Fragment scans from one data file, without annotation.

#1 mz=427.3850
102.0917=29
123.1171=43
202.1069=100
278.2446=15
374.1454=8
392.1449=5
402.2121=72

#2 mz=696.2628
285.0225=3
384.0735=12
385.2689=15
479.1887=26
537.0132=8
557.1993=17
575.2119=20
590.0592=54
625.2468=100
643.3773=11
674.1158=16
690.1152=4
692.1272=13

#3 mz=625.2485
284.0211=46
308.0787=3
348.0529=6
366.0627=24
425.1577=7
457.1820=18
460.2035=2
477.2078=66
479.1887=8
493.2049=100
537.0132=3
554.0365=8
572.0483=8
575.2119=6
610.2524=5
611.1547=9
625.2468=32

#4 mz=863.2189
237.9802=35
263.0554=4
263.9968=15
266.0116=77
280.0093=5
282.0068=100
430.0417=8
474.0496=15
497.1216=3
509.0863=38
593.2417=4
610.2170=7
613.1676=6

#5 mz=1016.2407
509.0848=56
609.1374=100
613.1663=9

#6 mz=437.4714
347.1471=32
393.2010=100
432.0728=9

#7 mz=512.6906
149.0521=28
187.9560=9
216.9837=6
250.0679=12
275.9714=100
318.0029=5
330.1699=62
340.1193=42
374.0759=3

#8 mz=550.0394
237.9802=35
263.0554=4
263.9968=15
266.0116=77
280.0093=5
282.0068=100
430.0417=8
432.0728=2
474.0496=15
481.1827=7
488.0639=10
497.1216=3
509.0863=38

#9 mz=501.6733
100.0764=3
149.0521=12
163.0406=100
168.1388=4
187.9560=4
275.9714=43
288.1154=9
330.1699=27
377.1170=4
409.1450=4
415.1726=12

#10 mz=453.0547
174.9687=100

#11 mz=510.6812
100.0764=3
163.0406=100
168.1388=4
187.9560=4
250.0679=5
275.9714=43
330.1699=27
377.0863=22
409.1450=4
415.1726=12

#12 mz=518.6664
100.0764=3
163.0406=100
168.1388=4
187.9560=4
250.0679=5
275.9714=43
288.1154=9
330.1699=27
409.1450=4
415.1726=12

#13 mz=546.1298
346.0349=26
420.0390=17
503.0759=100
511.0240=10
529.0997=10

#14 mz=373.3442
100.0764=3
163.0406=100
168.1388=4
238.0538=8
275.9714=43
288.1154=9

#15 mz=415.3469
238.0538=100
333.9744=46
370.1556=14
374.1540=70
377.1170=42
377.1744=30
390.1487=49
398.1549=38

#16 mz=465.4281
124.0410=99
154.0880=100
154.1919=2
184.0628=76
234.1136=37
262.1089=53
447.1768=18

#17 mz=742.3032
393.0487=7
593.2531=57
665.2543=39
685.3895=100
722.1366=7
742.3026=61

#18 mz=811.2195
276.1336=83
345.0038=94
454.0526=15
553.0427=27
560.0228=16
722.3137=15
745.1050=100
747.1396=47

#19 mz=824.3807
295.1652=100
329.1482=20
394.9854=6
484.0895=8

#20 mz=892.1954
522.1032=48
584.0273=28
776.0948=30
777.0950=100

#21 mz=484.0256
261.9835=100
384.0227=14

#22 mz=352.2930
97.0291=89
322.1254=100

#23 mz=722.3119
276.1336=39
393.0487=7
479.1894=8
553.0427=13
560.0228=8
685.3895=100
704.1300=10
720.1261=7

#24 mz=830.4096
276.1336=83
345.0038=94
454.0526=15
484.0895=34
500.0015=31
560.0228=16
722.3137=15
745.1050=100

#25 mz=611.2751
293.9704=9
484.0678=17
497.1139=64
513.3884=100
607.0625=27

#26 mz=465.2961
86.0969=6
96.0449=14
124.0410=99
144.0306=10
154.0880=100
154.1919=2
167.0352=23
184.0628=76
234.1136=37
262.1089=53
290.1338=2
436.1608=2
465.2958=3

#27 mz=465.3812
81.0343=10
86.0969=6
96.0449=14
124.0410=99
144.0306=10
154.0880=100
154.1919=2
167.0352=23
184.0628=76
206.1183=4
234.1136=37
262.1089=53
280.1198=90
465.3779=15

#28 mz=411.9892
130.0501=45
235.9643=100
411.9874=24

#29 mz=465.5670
124.0410=99
154.0880=100
154.1919=2
167.0352=23
184.0628=76
234.1136=37
262.1089=53

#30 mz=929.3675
465.1866=100
